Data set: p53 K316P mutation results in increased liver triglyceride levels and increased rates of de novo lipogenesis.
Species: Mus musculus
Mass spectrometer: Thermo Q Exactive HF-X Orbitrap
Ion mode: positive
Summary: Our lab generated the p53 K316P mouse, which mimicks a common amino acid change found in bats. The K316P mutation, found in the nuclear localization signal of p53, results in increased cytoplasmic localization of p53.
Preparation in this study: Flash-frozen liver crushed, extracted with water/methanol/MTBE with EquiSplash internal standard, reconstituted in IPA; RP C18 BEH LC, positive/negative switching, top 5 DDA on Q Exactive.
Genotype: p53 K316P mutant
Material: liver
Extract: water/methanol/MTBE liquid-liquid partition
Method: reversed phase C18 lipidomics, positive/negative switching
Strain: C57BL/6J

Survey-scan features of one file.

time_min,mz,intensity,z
17.42,581.542,4.2e5,-
17.46,1618.465,4.1e5,1
17.51,1094.986,2.2e6,1
17.51,1179.082,7.1e5,1
17.51,1077.959,6.6e5,1
17.56,1399.314,9.1e6,1
17.56,1127.069,1.5e6,1
17.56,1382.289,7.8e5,1
17.56,827.785,4.7e5,1
17.56,1404.264,4.6e5,1
17.56,1154.088,4.4e5,-
17.58,923.745,7.2e5,-
17.60,1420.243,2.3e6,1
17.60,226.952,4.2e5,-
17.62,895.715,1.5e6,1
17.62,897.728,7.2e5,1
17.62,761.607,5.7e5,1
17.64,893.701,1.5e6,1
17.64,921.729,8.0e5,1
17.64,365.278,5.8e5,-
17.64,918.704,4.8e5,-
17.64,920.719,4.5e5,-
18.25,786.600,2.6e7,1
18.25,834.600,1.4e7,1
18.25,872.770,1.2e7,1
18.25,874.785,1.1e7,1
18.25,575.504,8.9e6,1
18.25,415.212,8.8e6,1
18.25,756.554,8.2e6,1
18.25,764.522,7.6e6,1
18.25,832.585,7.4e6,-
18.25,637.305,7.1e6,1
18.25,898.785,6.2e6,1
18.25,734.569,6.2e6,1
18.25,601.519,5.9e6,1
18.25,599.504,5.8e6,1
18.25,896.770,5.0e6,1
18.25,577.520,4.8e6,1
18.25,780.553,4.8e6,1
18.25,900.800,4.6e6,1
18.25,623.503,4.4e6,1
18.25,870.755,3.6e6,1
18.25,732.553,3.5e6,1
18.25,627.535,3.4e6,1
18.25,603.535,2.8e6,1
18.25,920.770,2.6e6,1
18.25,922.784,2.5e6,1
18.25,768.554,2.3e6,1
18.25,368.425,2.3e6,1
18.25,787.665,2.2e6,-
18.25,813.683,2.2e6,-
18.25,848.770,2.1e6,1
18.25,625.519,1.9e6,-
18.25,815.699,1.7e6,-
18.25,924.799,1.6e6,1
18.25,894.754,1.6e6,1
18.25,846.755,1.6e6,1
18.25,573.488,1.5e6,1
18.25,774.563,1.4e6,-
18.25,481.889,1.2e6,-
18.25,502.315,1.1e6,-
18.25,946.784,1.0e6,1
18.25,926.815,9.9e5,1
18.25,651.534,9.4e5,-
18.25,630.618,9.3e5,1
18.25,663.455,9.0e5,1
18.25,948.799,8.9e5,-
18.25,604.603,8.8e5,1
18.25,550.875,8.0e5,-
18.25,404.816,7.9e5,-
18.25,460.269,7.6e5,1
18.25,605.550,7.5e5,1
18.25,776.577,7.4e5,-
18.25,855.744,7.4e5,1
18.25,516.333,7.1e5,1
18.25,432.238,6.8e5,-
18.25,551.504,6.8e5,1
18.25,597.488,6.7e5,1
18.25,844.739,6.6e5,1
18.25,549.488,6.4e5,1
18.25,337.274,6.4e5,-
18.25,746.568,6.4e5,-
18.25,546.881,6.2e5,-
18.25,812.547,6.2e5,-
18.25,802.594,6.2e5,-
18.25,868.739,6.1e5,-
18.25,632.634,6.1e5,1
18.25,339.290,6.0e5,-
18.25,282.279,5.9e5,-
18.25,617.514,5.5e5,1
18.25,550.628,5.3e5,-
18.25,437.193,5.3e5,-
18.25,799.566,5.3e5,-
18.25,340.394,5.1e5,-
18.25,853.728,5.1e5,1
18.25,904.747,4.8e5,-
18.25,950.814,4.7e5,-
18.25,882.762,4.4e5,1
18.25,520.509,4.3e5,-
18.25,902.735,4.1e5,-
18.25,875.714,3.8e5,1
18.51,760.586,2.0e6,1
18.51,786.602,1.7e6,1
18.51,782.570,1.4e6,-
18.51,806.571,1.4e6,1
18.51,810.602,1.3e6,1
18.51,834.603,7.0e5,1
18.74,806.570,1.1e6,1
18.74,783.573,6.8e5,-
18.76,895.715,7.2e5,1
18.76,880.745,5.4e5,-
